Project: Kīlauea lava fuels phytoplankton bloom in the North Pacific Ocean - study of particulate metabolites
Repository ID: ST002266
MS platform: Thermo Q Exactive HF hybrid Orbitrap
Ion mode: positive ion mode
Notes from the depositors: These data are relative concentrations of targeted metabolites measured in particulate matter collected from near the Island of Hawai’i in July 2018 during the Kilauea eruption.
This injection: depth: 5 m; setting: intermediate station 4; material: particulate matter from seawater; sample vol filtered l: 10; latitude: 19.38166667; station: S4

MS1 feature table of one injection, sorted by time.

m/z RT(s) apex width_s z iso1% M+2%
177.1324 175 5.6e4 4 - - -
141.9835 176 7.9e4 3 - - -
148.5224 176 6.3e4 46 - - -
111.5219 177 3.7e4 4 - - -
220.0830 178 3.5e4 4 - - -
216.0947 179 1.1e5 6 - - -
163.1329 179 1.5e5 5 - - -
185.1149 179 8.2e4 5 - - -
141.9835 179 7.8e4 4 - - -
207.0586 179 3.7e4 3 - - -
124.0413 179 2.3e5 17 - - -
190.0321 179 7.2e4 4 - - -
171.1014 179 4.7e4 2 - - -
151.9786 180 4.1e4 128 - - -
99.0141 180 8.9e4 12 - - -
111.5221 180 5.1e4 2 - - -
325.1759 181 1.7e5 4 1 19 -
98.9846 181 5.0e4 14 - - -
171.1014 181 3.8e4 2 - - -
141.9835 181 6.2e4 2 - - -
111.5220 182 3.9e4 4 - - -
141.9834 183 6.2e4 2 - - -
416.2128 183 4.6e4 5 - - -
214.0638 183 4.2e4 3 - - -
333.1557 183 3.6e4 4 - - -
198.1032 183 3.6e4 4 - - -
197.0969 184 4.4e5 4 1 11 -
141.9835 184 6.6e4 4 - - -
158.5490 184 6.5e4 4 - - -
152.0948 184 4.1e4 4 - - -
172.9960 184 3.6e4 14 - - -
219.0758 184 3.6e4 3 - - -
151.0914 185 4.0e5 4 1 10 -
178.0801 185 1.4e5 4 - - -
219.0788 185 1.0e5 4 - - -
216.0959 185 1.3e5 9 - - -
108.0578 185 8.0e4 302 - - -
275.0641 185 6.8e4 4 - - -
167.5543 185 3.6e4 4 - - -
218.0726 185 3.6e5 4 - - -
241.1485 185 7.5e4 4 - - -
149.0789 186 9.1e4 4 - - -
195.0845 186 7.0e4 4 - - -
181.0858 186 4.9e4 14 - - -
111.5221 187 4.0e4 4 - - -
213.2833 188 4.1e4 2 - - -
214.9003 188 3.8e4 2 - - -
222.6269 188 4.0e4 7 - - -
216.0961 189 1.2e5 6 - - -
222.0986 189 7.9e4 4 - - -
99.0141 190 6.6e4 5 - - -
141.9834 190 5.7e4 2 - - -
439.1016 191 6.9e4 5 - - -
216.0951 194 1.2e5 6 - - -
214.9000 194 3.8e4 7 - - -
99.0141 194 7.5e4 2 - - -
213.2836 194 3.7e4 5 - - -
141.9835 194 6.5e4 5 - - -
171.1015 194 3.8e4 9 - - -
216.0956 195 1.3e5 8 - - -
214.1150 195 4.2e4 24 - - -
99.0141 196 7.2e4 4 - - -
123.0441 196 5.2e4 7 - - -
255.9441 196 5.6e4 163 - - -
214.0638 196 4.2e4 17 - - -
111.5221 196 4.0e4 3 - - -
393.1530 196 3.5e4 4 - - -
141.9835 197 5.9e4 5 - - -
334.1398 198 4.9e4 5 - - -
119.0857 198 4.7e4 5 - - -
111.0206 199 4.5e5 8 - - -
107.0495 199 3.7e4 69 - - -
222.6263 200 4.3e4 14 - - -
120.0238 200 9.0e5 3 - - -
99.0140 200 6.1e4 4 - - -
111.5221 200 5.1e4 4 - - -
120.0238 201 9.2e5 4 - - -
216.0951 202 1.1e5 13 - - -
119.0858 202 4.5e4 9 - - -
111.5218 202 3.5e4 1 - - -
151.0754 203 5.0e4 11 - - -
171.1015 203 3.6e4 3 - - -
179.0702 204 6.0e4 5 - - -
233.9666 204 5.9e4 180 - - -
197.0808 204 5.2e4 7 - - -
374.2206 204 4.4e4 3 - - -
99.0141 205 6.1e4 4 - - -
310.1147 206 3.8e4 3 - - -
120.0238 206 8.4e5 2 - - -
216.0962 206 1.1e5 11 - - -
433.5311 207 3.9e4 33 - - -
111.5218 207 3.6e4 3 - - -
120.0238 208 8.3e5 2 - - -
99.0141 208 6.4e4 2 - - -
324.1919 209 1.2e5 4 1 19 -
416.2282 209 5.4e4 3 - - -
111.5219 210 4.7e4 3 - - -
120.0238 210 8.1e5 5 - - -
222.6264 211 4.6e4 10 - - -
251.1853 211 5.1e4 9 - - -
